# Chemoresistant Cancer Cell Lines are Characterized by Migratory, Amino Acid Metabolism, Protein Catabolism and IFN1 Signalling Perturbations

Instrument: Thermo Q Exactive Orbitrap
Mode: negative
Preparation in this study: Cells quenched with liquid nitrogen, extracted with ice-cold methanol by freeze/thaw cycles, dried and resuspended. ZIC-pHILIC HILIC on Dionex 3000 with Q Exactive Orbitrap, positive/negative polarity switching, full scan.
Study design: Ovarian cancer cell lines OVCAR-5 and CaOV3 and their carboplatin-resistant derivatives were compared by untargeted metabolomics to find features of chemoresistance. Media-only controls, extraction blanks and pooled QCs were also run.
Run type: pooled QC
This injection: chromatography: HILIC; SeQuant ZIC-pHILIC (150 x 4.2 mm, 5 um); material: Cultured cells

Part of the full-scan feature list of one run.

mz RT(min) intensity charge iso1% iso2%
188.9201 10.19 1.0e6 - - -
420.8404 10.21 2.8e6 - - -
91.0398 10.21 2.3e6 - - -
364.7874 10.21 2.0e6 - - -
455.1814 10.21 2.0e6 - - -
112.9855 10.21 1.4e6 - - -
240.9778 10.21 1.1e6 - - -
275.9159 10.21 6.4e5 - - -
333.9068 10.22 1.5e6 - - -
186.9224 10.22 1.3e6 - - -
88.6010 10.22 1.0e6 - - -
291.1811 10.22 7.1e5 - - -
179.9550 10.24 2.5e6 - - -
188.0607 10.24 2.2e6 - - -
89.4500 10.24 1.3e6 - - -
88.9930 10.24 1.1e6 - - -
318.9158 10.24 1.0e6 - - -
211.9963 10.24 8.1e5 - - -
89.0538 10.25 1.7e6 - - -
128.0854 10.25 1.1e6 - - -
131.0849 10.25 7.1e5 - - -
348.8199 10.27 1.7e6 - - -
89.0366 10.27 1.6e6 - - -
130.1040 10.27 9.1e5 - - -
89.0557 10.27 9.0e5 - - -
281.8484 10.27 5.6e5 - - -
207.9673 10.28 2.0e6 - - -
322.0415 10.28 1.4e6 - - -
316.9181 10.28 1.2e6 - - -
220.1187 10.28 8.4e5 - - -
368.1301 10.28 6.8e5 - - -
405.6590 10.28 6.3e5 - - -
159.0661 10.28 5.1e5 - - -
227.0046 10.30 2.1e6 - - -
320.0433 10.30 2.0e6 - - -
299.0124 10.30 5.9e5 - - -
127.3058 10.31 1.9e6 - - -
225.9217 10.31 6.1e5 - - -
196.0282 10.33 1.4e6 - - -
189.8642 10.33 6.8e5 - - -
